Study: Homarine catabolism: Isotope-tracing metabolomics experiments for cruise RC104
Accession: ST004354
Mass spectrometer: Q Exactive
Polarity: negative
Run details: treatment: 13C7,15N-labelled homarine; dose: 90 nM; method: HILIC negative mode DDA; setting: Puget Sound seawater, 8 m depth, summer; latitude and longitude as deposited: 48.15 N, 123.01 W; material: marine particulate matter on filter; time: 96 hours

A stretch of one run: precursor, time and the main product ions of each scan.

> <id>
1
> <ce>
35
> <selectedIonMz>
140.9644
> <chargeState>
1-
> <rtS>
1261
# mz	I(rel)
63.9612	3.81
74.9925	100.00
75.9934	2.12
99.0553	2.38

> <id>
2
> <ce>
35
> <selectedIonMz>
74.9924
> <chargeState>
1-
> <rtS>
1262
# mz	I(rel)
74.9925	100.00

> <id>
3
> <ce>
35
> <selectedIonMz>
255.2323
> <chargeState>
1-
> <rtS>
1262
# mz	I(rel)
65.0133	1.01
74.9925	2.23
75.9934	1.17
148.9609	1.57
172.9760	1.50
188.9534	0.92
214.9329	1.79
215.9433	1.37
216.9745	1.13
216.9871	2.76
228.9329	2.48
229.9316	1.37
229.9436	1.04
241.9227	4.03
241.9342	1.64
242.9218	1.16
250.9391	1.54
255.2327	100.00

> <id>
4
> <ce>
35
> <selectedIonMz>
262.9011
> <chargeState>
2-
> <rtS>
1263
# mz	I(rel)
74.9926	27.56
156.9419	19.79
222.9142	42.04
223.9318	20.08
224.9473	12.60
236.9216	47.88
236.9332	13.22
237.4220	15.73
245.9375	16.26
249.9111	100.00
250.4124	30.93
258.4294	29.00
258.9285	46.07
259.4279	21.68
271.4183	12.57
271.9194	30.35
280.9202	25.63
306.8994	14.75

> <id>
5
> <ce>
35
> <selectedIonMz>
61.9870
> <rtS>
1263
# mz	I(rel)
60.9919	0.86
61.9871	100.00
61.9952	50.98

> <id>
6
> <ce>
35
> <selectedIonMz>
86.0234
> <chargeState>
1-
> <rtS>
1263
# mz	I(rel)
53.4226	4.14
58.4567	3.96
60.8474	3.84
62.2445	3.73
64.4080	4.52
73.1713	4.26
86.0235	100.00

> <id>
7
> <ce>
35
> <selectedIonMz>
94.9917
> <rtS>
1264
# mz	I(rel)
68.0129	2.07
76.9688	100.00
94.9917	49.95

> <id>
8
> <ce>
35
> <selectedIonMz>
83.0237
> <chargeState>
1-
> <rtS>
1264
# mz	I(rel)
56.0004	0.51
65.0132	2.33
65.9974	0.56
83.0238	100.00

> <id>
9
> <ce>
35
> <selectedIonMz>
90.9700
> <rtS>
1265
# mz	I(rel)
50.0024	5.83
64.0180	1.43
73.0682	0.70
74.9895	8.19
90.9701	100.00

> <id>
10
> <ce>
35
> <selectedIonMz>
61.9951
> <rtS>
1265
# mz	I(rel)
60.9919	0.81
61.9871	100.00
61.9952	52.44

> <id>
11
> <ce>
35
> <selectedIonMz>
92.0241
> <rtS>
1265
# mz	I(rel)
50.0024	6.17
65.0133	100.00
92.0241	64.26

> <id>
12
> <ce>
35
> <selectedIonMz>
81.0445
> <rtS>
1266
# mz	I(rel)
63.9613	0.71
64.0180	4.46
65.0133	17.32
81.0446	100.00

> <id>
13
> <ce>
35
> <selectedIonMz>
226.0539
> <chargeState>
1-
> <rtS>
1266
# mz	I(rel)
57.0333	92.43
63.9610	2.60
74.9924	3.98
92.0493	8.33
93.0333	3.37
141.0004	25.02
156.0115	100.00
199.0620	3.51
212.9447	2.26
226.0538	53.52

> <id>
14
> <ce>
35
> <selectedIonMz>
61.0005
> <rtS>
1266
# mz	I(rel)
60.9918	100.00

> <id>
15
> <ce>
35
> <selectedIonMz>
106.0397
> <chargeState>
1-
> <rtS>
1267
# mz	I(rel)
64.0180	11.48
65.0132	14.38
79.0288	0.81
106.0398	100.00

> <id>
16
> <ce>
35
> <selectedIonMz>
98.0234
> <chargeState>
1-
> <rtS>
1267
# mz	I(rel)
58.9423	1.61
66.0086	2.53
66.9211	1.86
70.0286	3.47
72.9074	1.64
76.0198	1.71
80.0243	1.98
98.0235	100.00

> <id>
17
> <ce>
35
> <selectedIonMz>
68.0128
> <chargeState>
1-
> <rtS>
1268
# mz	I(rel)
50.0024	35.16
65.9973	2.83
68.0129	100.00

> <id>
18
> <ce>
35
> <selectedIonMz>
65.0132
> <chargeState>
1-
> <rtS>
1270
# mz	I(rel)
64.0055	2.74
65.0133	100.00

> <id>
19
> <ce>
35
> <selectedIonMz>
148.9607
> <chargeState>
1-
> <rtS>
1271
# mz	I(rel)
74.9925	58.25
90.9701	1.37
106.0398	3.23
148.9609	100.00

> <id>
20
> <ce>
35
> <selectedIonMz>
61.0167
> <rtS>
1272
# mz	I(rel)
60.9918	100.00

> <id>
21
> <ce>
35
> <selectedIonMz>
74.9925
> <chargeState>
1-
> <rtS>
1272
# mz	I(rel)
74.9925	100.00

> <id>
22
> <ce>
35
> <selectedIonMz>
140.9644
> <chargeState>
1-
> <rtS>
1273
# mz	I(rel)
63.9611	4.51
74.9925	100.00
114.0086	2.57
140.9646	2.13

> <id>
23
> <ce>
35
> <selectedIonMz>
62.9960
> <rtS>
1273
# mz	I(rel)
60.9919	0.61
62.9961	100.00

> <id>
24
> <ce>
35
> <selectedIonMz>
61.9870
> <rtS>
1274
# mz	I(rel)
60.9919	1.01
61.9871	100.00
61.9952	52.93

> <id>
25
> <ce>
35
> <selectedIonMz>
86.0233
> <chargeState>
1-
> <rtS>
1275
# mz	I(rel)
53.2295	3.79
61.8070	4.30
64.5080	4.66
67.7085	4.34
68.0130	5.38
70.1972	4.10
73.2818	4.39
73.2954	3.87
86.0235	100.00

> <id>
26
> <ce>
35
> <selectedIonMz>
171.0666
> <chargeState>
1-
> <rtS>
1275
# mz	I(rel)
65.0133	6.13
67.0290	3.59
74.9926	45.92
81.0446	2.74
90.9701	19.30
91.0290	4.92
105.0446	2.52
106.0399	4.56
119.0241	6.44
131.0353	2.97
131.0816	4.76
132.0558	12.36
132.9833	100.00
133.9840	2.45
146.0350	11.46
146.0714	3.72
154.9469	9.58
154.9589	23.80

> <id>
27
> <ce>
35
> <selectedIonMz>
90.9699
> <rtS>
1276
# mz	I(rel)
50.0024	4.59
64.0181	1.00
64.9032	0.88
64.9149	0.74
65.0133	0.93
74.9895	6.71
90.9701	100.00

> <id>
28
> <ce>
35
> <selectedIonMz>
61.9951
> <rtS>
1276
# mz	I(rel)
60.9919	1.02
61.9872	100.00
61.9952	50.88

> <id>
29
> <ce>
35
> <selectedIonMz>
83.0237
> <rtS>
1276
# mz	I(rel)
65.0133	1.61
65.9973	0.64
68.0004	0.92
83.0238	100.00

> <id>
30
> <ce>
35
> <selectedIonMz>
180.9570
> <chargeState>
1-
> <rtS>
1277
# mz	I(rel)
74.9925	100.00
140.9644	46.36
154.0403	2.16
158.9752	16.17
180.9571	4.15
